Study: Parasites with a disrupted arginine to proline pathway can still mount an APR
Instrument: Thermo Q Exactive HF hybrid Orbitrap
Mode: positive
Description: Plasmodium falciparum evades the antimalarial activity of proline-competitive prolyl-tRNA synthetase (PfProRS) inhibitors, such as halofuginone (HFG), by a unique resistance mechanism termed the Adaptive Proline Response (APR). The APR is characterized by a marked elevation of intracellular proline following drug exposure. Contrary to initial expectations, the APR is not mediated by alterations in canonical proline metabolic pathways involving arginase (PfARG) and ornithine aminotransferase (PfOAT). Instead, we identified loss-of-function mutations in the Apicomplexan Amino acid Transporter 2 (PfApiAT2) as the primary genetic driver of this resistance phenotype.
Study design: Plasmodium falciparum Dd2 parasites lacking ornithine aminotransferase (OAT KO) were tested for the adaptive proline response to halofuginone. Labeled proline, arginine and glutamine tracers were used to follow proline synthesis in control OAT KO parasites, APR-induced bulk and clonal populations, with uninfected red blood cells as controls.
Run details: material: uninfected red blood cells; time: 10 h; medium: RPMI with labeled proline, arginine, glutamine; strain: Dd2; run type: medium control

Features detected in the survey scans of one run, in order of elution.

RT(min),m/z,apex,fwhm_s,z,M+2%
9.03,124.087,9.2e5,2,-,-
9.03,248.149,8.2e5,5,-,-
9.03,140.068,8.0e5,3,1,-
9.04,196.170,3.0e6,2,-,-
9.04,226.084,6.1e5,5,1,8
9.04,119.090,6.6e5,2,-,-
9.04,189.131,1.5e6,2,1,-
9.04,200.068,1.2e6,3,-,-
9.04,130.159,8.5e5,13,-,-
9.04,184.094,6.7e5,5,1,-
9.05,102.128,1.1e6,5,-,-
9.05,132.077,4.7e5,6,-,-
9.06,110.009,8.0e5,1,-,-
9.06,84.960,3.2e6,3,-,-
9.06,216.085,1.1e6,2,-,-
9.06,189.131,9.8e5,2,-,-
9.07,158.027,1.8e6,4,-,-
9.07,147.121,7.6e5,4,-,-
9.07,144.982,7.3e5,4,-,-
9.07,74.096,3.7e6,2,-,-
9.07,110.009,6.8e5,1,-,-
9.08,143.997,1.0e6,3,-,-
9.08,124.087,9.1e5,2,-,-
9.08,163.133,4.3e5,18,-,-
9.10,102.128,1.2e6,2,-,-
9.10,144.982,7.1e5,1,-,-
9.11,158.027,1.7e6,3,-,-
9.11,151.035,1.0e6,4,-,-
9.11,84.960,3.1e6,3,-,-
9.11,143.997,1.0e6,9,-,-
9.11,158.040,9.1e5,2,-,-
9.12,102.128,1.0e6,2,-,-
9.12,202.144,4.2e5,5,-,-
9.12,119.083,7.4e5,1,-,-
9.13,158.040,1.4e6,1,-,-
9.14,344.090,7.7e5,4,1,-
9.15,74.096,2.8e6,1,-,-
9.15,265.177,4.5e5,12,-,-
9.15,187.225,1.3e6,4,-,-
9.16,258.150,2.9e6,4,-,-
9.16,119.083,2.2e6,2,1,-
9.17,74.096,2.9e6,1,-,-
9.17,119.083,2.0e6,1,-,-
9.18,146.117,2.9e6,5,-,-
9.18,158.027,1.9e6,6,-,-
9.18,157.045,1.2e6,8,-,-
9.18,274.124,7.9e5,4,-,-
9.18,74.096,3.8e6,2,-,-
9.18,158.040,1.8e6,5,-,-
9.18,102.128,1.0e6,1,-,-
9.18,275.119,5.3e5,4,-,-
9.20,74.096,3.3e6,1,-,-
9.21,100.076,2.9e6,2,-,-
9.21,239.106,6.3e5,1,-,-
9.21,141.958,6.0e5,1,-,-
9.21,182.985,5.2e5,1,-,-
9.21,187.225,1.3e6,3,1,-
9.21,102.128,1.1e6,2,1,-
9.21,124.087,9.9e5,11,-,-
9.21,196.170,3.1e6,9,1,-
9.21,84.960,2.5e6,1,-,-
9.25,130.159,7.6e5,9,-,-
9.25,74.096,3.5e6,2,-,-
9.25,146.117,2.4e6,5,-,-
9.25,131.118,1.8e6,2,-,-
9.25,141.959,1.6e6,1,-,-
9.25,182.985,1.4e6,1,-,-
9.25,204.123,7.1e5,2,-,-
9.25,141.000,6.7e5,12,-,-
9.26,100.076,3.0e6,5,-,-
9.26,102.128,1.1e6,3,-,-
9.26,143.997,8.7e5,4,-,-
9.27,204.123,5.2e5,6,-,-
9.28,167.013,3.4e6,8,-,-
9.28,182.985,1.1e6,1,-,-
9.28,124.087,8.7e5,2,-,-
9.28,144.982,8.5e5,11,-,-
9.28,195.088,4.7e5,14,-,-
9.28,157.170,6.9e5,1,-,-
9.29,100.076,3.2e6,4,-,-
9.29,140.068,2.1e6,2,-,-
9.29,375.223,8.1e5,6,-,-
9.29,196.170,3.0e6,4,-,-
9.29,84.960,2.4e6,1,-,-
9.29,187.225,1.1e6,1,-,-
9.29,130.159,6.6e5,2,-,-
9.30,158.027,1.7e6,2,-,-
9.30,182.985,1.3e6,2,-,-
9.30,177.119,6.8e5,1,-,-
9.31,84.960,2.2e6,2,-,-
9.31,141.959,1.4e6,1,1,-
9.31,144.982,8.6e5,14,-,-
9.31,163.133,4.0e5,5,-,-
9.31,74.096,3.2e6,2,-,-
9.31,102.128,1.1e6,3,-,-
9.33,74.096,3.4e6,3,-,-
9.33,182.985,1.3e6,1,1,-
9.33,104.107,7.7e5,1,-,-
9.33,162.112,6.2e5,3,-,-
9.33,157.170,3.3e6,4,1,-
